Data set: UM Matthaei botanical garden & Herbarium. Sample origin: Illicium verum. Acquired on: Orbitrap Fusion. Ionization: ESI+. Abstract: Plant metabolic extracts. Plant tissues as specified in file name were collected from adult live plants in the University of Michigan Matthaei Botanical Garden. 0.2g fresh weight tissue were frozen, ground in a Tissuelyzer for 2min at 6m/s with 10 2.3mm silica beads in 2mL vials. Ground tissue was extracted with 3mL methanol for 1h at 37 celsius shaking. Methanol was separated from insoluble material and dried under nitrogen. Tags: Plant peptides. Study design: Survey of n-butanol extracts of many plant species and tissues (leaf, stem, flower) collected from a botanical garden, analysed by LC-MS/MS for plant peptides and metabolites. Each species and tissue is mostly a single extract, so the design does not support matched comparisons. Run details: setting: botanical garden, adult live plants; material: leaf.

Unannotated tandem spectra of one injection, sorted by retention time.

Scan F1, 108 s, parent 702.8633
90.977  10 | 158.964  15 | 226.951  100 | 294.939  5 | 362.926  18 | 430.913  4

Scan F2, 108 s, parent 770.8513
90.977  7 | 158.964  14 | 226.951  100 | 294.939  6 | 362.926  26 | 430.913  9

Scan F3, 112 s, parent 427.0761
158.996  6 | 170.997  6 | 177.007  4 | 189.008  15 | 201.008  12 | 219.018  15 | 237.028  6 | 243.017  19 | 261.028  100 | 261.056  6 | 265.024  12 | 273.029  9 | 279.039  56 | 291.037  14 | 321.050  38 | 351.061  6 | 381.070  5 | 427.078  18

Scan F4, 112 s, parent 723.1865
137.872  4 | 145.831  4 | 219.016  7 | 224.906  4 | 240.023  11 | 243.019  5 | 261.028  62 | 279.040  23 | 291.038  17 | 321.049  37 | 333.049  7 | 338.337  5 | 351.059  11 | 381.070  56 | 399.080  48 | 441.091  100

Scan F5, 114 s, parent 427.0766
158.996  4 | 170.996  7 | 189.007  8 | 201.007  14 | 219.018  13 | 237.027  7 | 243.018  22 | 261.028  100 | 265.023  15 | 273.029  7 | 279.039  52 | 291.038  23 | 309.050  5 | 321.050  38 | 337.710  5 | 337.744  6 | 351.062  5 | 427.075  20

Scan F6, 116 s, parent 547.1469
85.029  6 | 139.039  12 | 155.985  6 | 199.019  18 | 203.052  8 | 227.014  14 | 273.031  7 | 291.044  11 | 301.029  53 | 309.055  16 | 319.039  100 | 337.049  67 | 355.059  32 | 367.081  34 | 373.072  11 | 385.092  61 | 391.084  12 | 547.144  66

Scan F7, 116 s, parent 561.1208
50.016  5 | 73.087  6 | 160.076  14 | 169.017  10 | 203.008  8 | 213.007  24 | 231.018  29 | 249.029  7 | 267.040  12 | 325.061  8 | 327.039  12 | 337.751  11 | 345.051  17 | 369.050  14 | 387.060  21 | 405.071  100 | 423.081  41 | 561.117  22

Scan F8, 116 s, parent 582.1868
136.062  100 | 139.039  4 | 268.103  12 | 450.142  7

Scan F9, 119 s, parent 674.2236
59.002  3 | 70.066  100 | 127.971  4 | 163.039  23 | 165.055  18 | 168.217  3 | 285.074  9 | 292.836  4 | 313.071  11 | 327.086  13 | 384.142  20 | 465.119  5 | 617.165  5 | 674.224  32

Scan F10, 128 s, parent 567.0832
121.029  9 | 218.976  51 | 236.988  20 | 254.997  11 | 260.987  13 | 278.998  14 | 295.008  10 | 311.004  11 | 313.018  15 | 323.103  8 | 331.029  16 | 337.690  14 | 338.004  9 | 338.997  62 | 357.008  100 | 375.018  77 | 393.028  24 | 514.770  8

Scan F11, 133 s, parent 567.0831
121.028  13 | 218.977  53 | 236.987  21 | 254.997  8 | 278.998  15 | 295.008  16 | 311.001  7 | 313.018  14 | 320.985  7 | 329.012  7 | 331.030  16 | 337.677  7 | 337.713  8 | 338.997  68 | 349.037  7 | 357.008  100 | 375.019  92 | 393.030  22

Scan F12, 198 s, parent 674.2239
55.924  6 | 70.066  100 | 92.094  6 | 101.004  7 | 163.039  25 | 165.055  18 | 251.979  7 | 285.077  14 | 313.070  9 | 458.183  7 | 512.593  7 | 576.958  7 | 674.231  32

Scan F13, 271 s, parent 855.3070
123.044  24 | 137.060  22 | 139.039  43 | 151.075  27 | 165.054  16 | 177.091  13 | 189.091  11 | 287.127  27 | 291.086  39 | 299.127  18 | 311.128  12 | 313.143  29 | 331.154  100 | 341.138  11 | 343.154  24 | 375.144  11 | 421.164  11 | 481.185  17

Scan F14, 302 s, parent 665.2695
61.007  3 | 183.108  4 | 238.879  4 | 247.888  3 | 261.029  11 | 279.039  39 | 321.048  15 | 323.152  7 | 341.163  19 | 359.175  12 | 383.174  25 | 401.184  5 | 413.184  6 | 503.212  4 | 545.227  43 | 665.269  100

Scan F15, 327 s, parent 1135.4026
137.060  30 | 151.076  20 | 189.091  13 | 257.080  34 | 285.112  13 | 287.128  45 | 299.127  27 | 311.128  14 | 313.144  31 | 331.154  100 | 343.154  37 | 409.128  19 | 419.135  14 | 421.163  13 | 463.174  16 | 599.222  14 | 625.226  16 | 761.287  22

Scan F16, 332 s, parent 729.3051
129.055  45 | 137.060  20 | 161.059  27 | 163.076  27 | 189.076  28 | 249.112  23 | 299.127  23 | 300.131  31 | 301.133  21 | 311.128  29 | 359.148  50 | 360.152  100 | 361.154  76 | 362.157  58 | 371.149  38 | 372.151  23 | 374.112  61 | 375.114  33

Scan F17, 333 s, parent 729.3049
129.055  47 | 137.060  27 | 161.059  36 | 163.076  29 | 189.076  27 | 249.112  25 | 299.128  21 | 300.131  35 | 311.127  35 | 312.132  22 | 359.148  59 | 360.152  100 | 361.155  83 | 362.157  59 | 371.148  45 | 372.152  28 | 374.112  94 | 375.116  31

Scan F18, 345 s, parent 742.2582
111.044  21 | 129.055  53 | 130.058  17 | 137.060  15 | 163.076  20 | 175.076  13 | 189.076  47 | 189.092  14 | 190.080  15 | 249.112  20 | 250.114  15 | 299.129  26 | 300.131  32 | 301.134  19 | 359.149  100 | 360.152  98 | 361.155  98 | 381.119  15

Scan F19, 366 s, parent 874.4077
103.055  3 | 131.049  48 | 137.060  3 | 163.075  100 | 203.106  16 | 327.159  10

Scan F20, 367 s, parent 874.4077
103.054  2 | 131.049  71 | 137.059  4 | 163.075  100 | 203.106  20 | 327.158  13

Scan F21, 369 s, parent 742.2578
129.055  14 | 131.049  52 | 137.060  17 | 163.075  100 | 164.079  12 | 189.076  11 | 203.107  22 | 263.128  27 | 264.131  18 | 265.134  10 | 313.143  15 | 314.146  13 | 315.149  12 | 327.159  14 | 373.164  39 | 374.168  42 | 375.170  44 | 381.120  23

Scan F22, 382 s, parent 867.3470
123.044  8 | 137.060  20 | 151.075  28 | 165.054  9 | 189.091  13 | 193.086  22 | 195.102  13 | 287.127  37 | 299.128  17 | 313.143  33 | 331.154  100 | 341.139  18 | 343.154  12 | 345.133  22 | 399.179  11 | 411.180  13 | 429.190  11 | 535.231  17

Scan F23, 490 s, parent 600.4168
93.070  51 | 105.070  47 | 107.086  83 | 119.086  75 | 121.101  84 | 133.101  68 | 143.086  47 | 145.101  92 | 157.101  99 | 159.117  84 | 167.107  49 | 171.117  87 | 185.132  58 | 197.133  58 | 209.133  58 | 221.154  99 | 233.153  54 | 255.174  100

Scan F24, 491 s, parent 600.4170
93.070  60 | 105.070  50 | 107.086  85 | 109.102  51 | 119.086  68 | 121.101  89 | 133.101  81 | 145.101  96 | 157.101  100 | 159.117  87 | 171.117  73 | 173.133  50 | 185.133  62 | 197.133  69 | 209.132  61 | 221.154  74 | 233.153  61 | 255.174  95

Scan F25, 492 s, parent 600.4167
93.070  46 | 107.086  71 | 109.102  46 | 119.086  65 | 121.101  78 | 133.101  72 | 145.101  79 | 157.101  99 | 159.117  81 | 167.107  47 | 171.117  63 | 183.117  45 | 197.133  52 | 203.143  55 | 221.154  100 | 233.152  44 | 255.174  89 | 352.239  56

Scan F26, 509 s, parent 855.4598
184.073  7 | 201.007  5 | 264.969  12 | 282.979  31 | 300.990  26 | 313.274  17 | 317.179  9 | 335.261  15 | 478.333  6 | 573.122  6 | 577.235  94 | 595.247  15 | 599.220  88 | 618.258  11 | 651.316  7 | 692.382  6 | 768.243  6 | 855.459  100

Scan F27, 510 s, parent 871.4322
262.931  7 | 298.950  24 | 313.273  66 | 333.151  100 | 335.256  38 | 336.965  6 | 354.976  24 | 372.988  50 | 407.189  21 | 445.221  8 | 533.256  10 | 593.279  16 | 611.217  39 | 613.743  6 | 615.192  29 | 633.200  34 | 634.126  7 | 746.069  9

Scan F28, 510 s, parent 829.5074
57.909  4 | 74.976  4 | 109.973  5 | 111.047  5 | 333.204  10 | 519.294  25 | 551.283  14 | 674.454  6 | 829.506  100

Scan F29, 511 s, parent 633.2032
198.968  7 | 226.871  4 | 230.995  8 | 262.930  5 | 273.006  5 | 298.952  17 | 312.968  7 | 333.111  5 | 333.151  100 | 335.257  32 | 336.967  11 | 354.978  8 | 372.988  47 | 393.259  5 | 407.187  44 | 556.375  5 | 615.190  7 | 633.203  15

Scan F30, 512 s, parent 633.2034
198.969  8 | 262.931  7 | 297.198  5 | 298.950  6 | 312.967  7 | 333.151  100 | 335.257  22 | 336.967  11 | 354.978  8 | 364.846  5 | 372.989  30 | 374.172  5 | 383.456  5 | 407.187  43 | 451.946  6 | 499.031  5 | 504.208  5 | 633.202  13
